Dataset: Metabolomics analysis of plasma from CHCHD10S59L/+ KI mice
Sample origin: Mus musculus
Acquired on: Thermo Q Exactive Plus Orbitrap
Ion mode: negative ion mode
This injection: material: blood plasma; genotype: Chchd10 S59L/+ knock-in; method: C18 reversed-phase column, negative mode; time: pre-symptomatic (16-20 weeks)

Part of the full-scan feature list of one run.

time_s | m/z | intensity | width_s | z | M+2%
74 | 179.056 | 4.6e5 | 3 | - | -
74 | 445.581 | 9.4e5 | 4 | - | -
74 | 59.012 | 4.6e5 | 15 | - | -
74 | 291.731 | 4.5e5 | 21 | - | -
75 | 86.023 | 5.8e5 | 5 | - | -
75 | 393.013 | 1.0e6 | 10 | - | -
75 | 285.074 | 6.8e5 | 5 | - | -
75 | 188.949 | 9.2e5 | 6 | - | -
75 | 58.003 | 4.3e5 | 16 | - | -
75 | 63.115 | 2.3e5 | 2 | - | -
76 | 58.004 | 5.2e5 | 9 | - | -
76 | 186.045 | 6.0e5 | 3 | - | -
76 | 163.024 | 3.2e5 | 2 | - | -
77 | 87.031 | 3.7e5 | 2 | - | -
77 | 640.097 | 6.9e5 | 5 | - | -
77 | 209.030 | 4.3e5 | 7 | - | -
77 | 103.039 | 2.7e5 | 2 | - | -
78 | 105.018 | 7.2e5 | 6 | - | -
78 | 114.054 | 4.2e5 | 3 | - | -
78 | 145.050 | 3.8e5 | 3 | - | -
78 | 644.089 | 6.5e5 | 23 | - | -
78 | 171.077 | 3.7e5 | 3 | - | -
78 | 300.006 | 8.4e5 | 5 | - | -
78 | 307.079 | 6.3e5 | 7 | - | -
78 | 143.081 | 5.4e5 | 14 | - | -
78 | 233.030 | 5.4e5 | 4 | - | -
78 | 418.964 | 4.1e5 | 5 | - | -
78 | 207.051 | 3.9e5 | 8 | - | -
78 | 131.034 | 3.8e5 | 5 | - | -
79 | 173.056 | 4.8e5 | 6 | - | -
79 | 335.049 | 8.6e5 | 3 | - | -
79 | 266.946 | 5.5e5 | 4 | - | -
79 | 259.058 | 3.7e5 | 5 | - | -
79 | 373.009 | 3.4e5 | 3 | - | -
79 | 226.976 | 3.2e5 | 9 | - | -
79 | 88.039 | 8.9e5 | 2 | - | -
79 | 133.923 | 3.9e5 | 3 | - | -
79 | 184.985 | 3.7e5 | 6 | - | -
80 | 687.004 | 2.8e5 | 2 | - | -
80 | 132.029 | 3.4e5 | 8 | - | -
80 | 412.965 | 2.9e5 | 2 | - | -
81 | 393.014 | 8.8e5 | 2 | - | -
81 | 579.084 | 3.8e5 | 12 | - | -
81 | 88.038 | 5.9e5 | 2 | - | -
81 | 642.093 | 2.0e5 | 5 | - | -
81 | 740.324 | 2.5e5 | 3 | - | -
82 | 632.092 | 5.2e5 | 7 | - | -
82 | 290.690 | 3.0e5 | 1 | - | -
82 | 132.899 | 2.1e5 | 5 | - | -
82 | 88.011 | 2.1e5 | 2 | - | -
82 | 290.955 | 8.9e5 | 7 | - | -
82 | 341.002 | 3.5e5 | 5 | - | -
82 | 88.039 | 5.8e5 | 2 | - | -
82 | 353.998 | 2.4e5 | 5 | - | -
82 | 67.274 | 1.5e5 | 2 | - | -
83 | 647.086 | 6.7e5 | 15 | - | -
83 | 649.085 | 5.4e5 | 5 | - | -
83 | 635.094 | 3.4e5 | 10 | - | -
83 | 58.302 | 2.6e5 | 8 | - | -
83 | 137.891 | 2.4e5 | 2 | - | -
83 | 646.089 | 5.6e5 | 8 | - | -
83 | 627.092 | 7.6e5 | 8 | - | -
83 | 622.133 | 3.4e5 | 6 | - | -
83 | 154.998 | 2.2e5 | 2 | - | -
83 | 418.964 | 3.2e5 | 7 | - | -
84 | 417.965 | 2.0e5 | 3 | - | -
84 | 67.274 | 1.5e5 | 7 | - | -
85 | 113.925 | 6.3e5 | 26 | - | -
85 | 88.038 | 4.1e5 | 3 | - | -
85 | 113.023 | 2.9e5 | 18 | - | -
85 | 415.964 | 2.7e5 | 6 | - | -
85 | 406.993 | 2.6e5 | 7 | - | -
85 | 217.016 | 2.8e5 | 4 | - | -
85 | 628.094 | 2.6e5 | 6 | - | -
85 | 219.014 | 2.5e5 | 3 | - | -
85 | 99.007 | 1.7e5 | 2 | - | -
85 | 291.476 | 1.5e5 | 1 | - | -
85 | 639.150 | 5.3e5 | 3 | - | -
85 | 291.212 | 4.1e5 | 7 | - | -
85 | 393.007 | 3.6e5 | 3 | - | -
85 | 190.950 | 3.0e5 | 6 | - | -
85 | 305.099 | 2.5e5 | 2 | - | -
85 | 483.111 | 4.9e5 | 6 | - | -
86 | 315.042 | 8.4e5 | 11 | - | -
86 | 85.028 | 4.0e5 | 6 | - | -
86 | 154.998 | 2.1e5 | 3 | - | -
86 | 93.381 | 1.9e5 | 6 | - | -
86 | 88.039 | 3.8e5 | 2 | - | -
86 | 88.011 | 2.1e5 | 4 | - | -
86 | 691.059 | 3.3e5 | 3 | - | -
86 | 416.963 | 1.8e5 | 8 | - | -
86 | 184.954 | 7.8e5 | 7 | - | -
86 | 373.010 | 4.2e5 | 7 | - | -
86 | 674.042 | 3.7e5 | 7 | - | -
86 | 288.988 | 2.3e5 | 3 | - | -
86 | 260.042 | 2.1e5 | 5 | - | -
87 | 687.003 | 4.3e5 | 9 | - | -
87 | 171.077 | 2.4e5 | 2 | - | -
87 | 191.088 | 2.2e5 | 5 | - | -
87 | 314.070 | 2.0e5 | 7 | - | -
87 | 225.061 | 1.4e5 | 2 | - | -
87 | 203.067 | 4.5e5 | 11 | - | -
88 | 447.959 | 5.2e5 | 6 | - | -
88 | 216.070 | 3.8e5 | 19 | - | -
88 | 121.028 | 1.9e5 | 8 | - | -
88 | 458.109 | 7.0e5 | 5 | - | -
88 | 78.958 | 2.4e5 | 14 | - | -
88 | 184.985 | 2.2e5 | 8 | - | -
88 | 659.101 | 1.5e5 | 5 | - | -
88 | 345.964 | 9.4e5 | 6 | - | -
88 | 289.938 | 3.3e5 | 8 | - | -
88 | 259.058 | 2.2e5 | 4 | - | -
88 | 411.033 | 3.3e5 | 13 | - | -
88 | 351.057 | 2.8e5 | 9 | - | -
88 | 663.099 | 1.5e5 | 4 | - | -
89 | 329.040 | 8.3e5 | 9 | - | -
89 | 234.081 | 5.1e5 | 14 | - | -
89 | 692.007 | 2.8e5 | 7 | - | -
89 | 88.039 | 2.5e5 | 1 | - | -
89 | 305.099 | 2.2e5 | 4 | - | -
89 | 659.073 | 1.8e5 | 3 | - | -
89 | 478.017 | 1.7e5 | 2 | - | -
89 | 401.954 | 3.0e5 | 5 | - | -
89 | 78.971 | 2.1e5 | 17 | - | -
89 | 231.062 | 4.3e5 | 11 | - | -
89 | 348.007 | 2.0e5 | 3 | - | -
89 | 141.066 | 1.7e5 | 5 | - | -
89 | 132.899 | 2.8e5 | 8 | - | -
89 | 231.015 | 2.2e5 | 12 | - | -
89 | 650.088 | 1.7e5 | 5 | - | -
89 | 171.077 | 1.5e5 | 9 | - | -
90 | 351.998 | 6.5e5 | 34 | - | -
90 | 118.932 | 1.8e5 | 20 | - | -
90 | 348.999 | 6.3e5 | 17 | - | -
90 | 135.894 | 6.2e5 | 15 | - | -
90 | 329.031 | 2.9e5 | 12 | - | -
90 | 72.992 | 1.9e5 | 7 | - | -
90 | 133.013 | 1.8e5 | 5 | - | -
90 | 190.035 | 1.6e5 | 9 | - | -
90 | 290.957 | 1.6e5 | 2 | - | -
90 | 225.061 | 1.5e5 | 5 | - | -
90 | 353.899 | 3.0e5 | 3 | - | -
90 | 145.923 | 2.3e5 | 11 | - | -
90 | 411.983 | 1.6e5 | 9 | - | -
91 | 157.900 | 2.1e5 | 9 | - | -
91 | 587.083 | 1.5e5 | 4 | - | -
92 | 89.015 | 2.0e5 | 3 | - | -
92 | 99.924 | 8.2e5 | 1 | - | -
92 | 200.949 | 6.1e5 | 7 | - | -
92 | 116.034 | 5.9e5 | 8 | - | -
92 | 175.072 | 5.2e5 | 14 | - | -
92 | 310.097 | 3.1e5 | 4 | - | -
92 | 701.997 | 1.9e5 | 7 | - | -
92 | 244.940 | 8.2e5 | 8 | - | -
92 | 698.000 | 5.0e5 | 7 | 1 | 50
92 | 331.046 | 2.8e5 | 24 | - | -
92 | 714.009 | 2.4e5 | 4 | - | -
92 | 145.061 | 2.1e5 | 5 | - | -
93 | 273.967 | 1.4e5 | 5 | - | -
93 | 357.997 | 3.6e5 | 6 | - | -
93 | 146.017 | 3.0e5 | 9 | - | -
93 | 137.891 | 1.9e5 | 10 | - | -
93 | 99.924 | 7.7e5 | 1 | - | -
93 | 441.963 | 2.9e5 | 15 | - | -
94 | 288.121 | 5.3e5 | 4 | 1 | -
94 | 251.904 | 2.3e5 | 5 | - | -
94 | 199.072 | 2.3e5 | 5 | - | -
94 | 196.885 | 4.7e5 | 10 | - | -
95 | 443.921 | 6.2e5 | 17 | - | -
95 | 275.010 | 1.8e5 | 5 | - | -
95 | 374.121 | 1.6e5 | 7 | - | -
95 | 99.925 | 8.2e5 | 7 | - | -
95 | 118.926 | 4.9e5 | 11 | - | -
95 | 174.828 | 3.2e5 | 5 | - | -
95 | 220.065 | 1.6e5 | 3 | - | -
95 | 177.040 | 1.5e5 | 17 | - | -
95 | 168.835 | 9.5e5 | 6 | - | -
95 | 307.894 | 2.3e5 | 8 | - | -
95 | 214.929 | 1.9e5 | 5 | - | -
95 | 197.902 | 1.6e5 | 4 | - | -
95 | 630.993 | 2.7e5 | 12 | - | -
95 | 133.050 | 2.2e5 | 6 | - | -
95 | 269.880 | 1.9e5 | 5 | - | -
96 | 114.933 | 8.4e5 | 17 | - | -
96 | 239.903 | 2.0e5 | 4 | - | -
96 | 231.932 | 1.9e5 | 9 | - | -
96 | 272.958 | 1.6e5 | 2 | - | -
96 | 371.012 | 1.5e5 | 6 | - | -
96 | 460.923 | 6.1e5 | 8 | 1 | -
96 | 174.955 | 3.8e5 | 7 | - | -
96 | 117.918 | 2.5e5 | 14 | - | -
96 | 71.012 | 5.9e5 | 6 | - | -
96 | 196.028 | 3.7e5 | 10 | - | -
96 | 217.046 | 3.0e5 | 15 | - | -
96 | 381.006 | 2.7e5 | 10 | - | -
96 | 225.897 | 2.5e5 | 6 | - | -
96 | 351.016 | 1.9e5 | 23 | - | -
96 | 305.857 | 1.6e5 | 5 | - | -
96 | 261.851 | 1.5e5 | 3 | - | -
96 | 290.875 | 3.5e5 | 3 | - | -
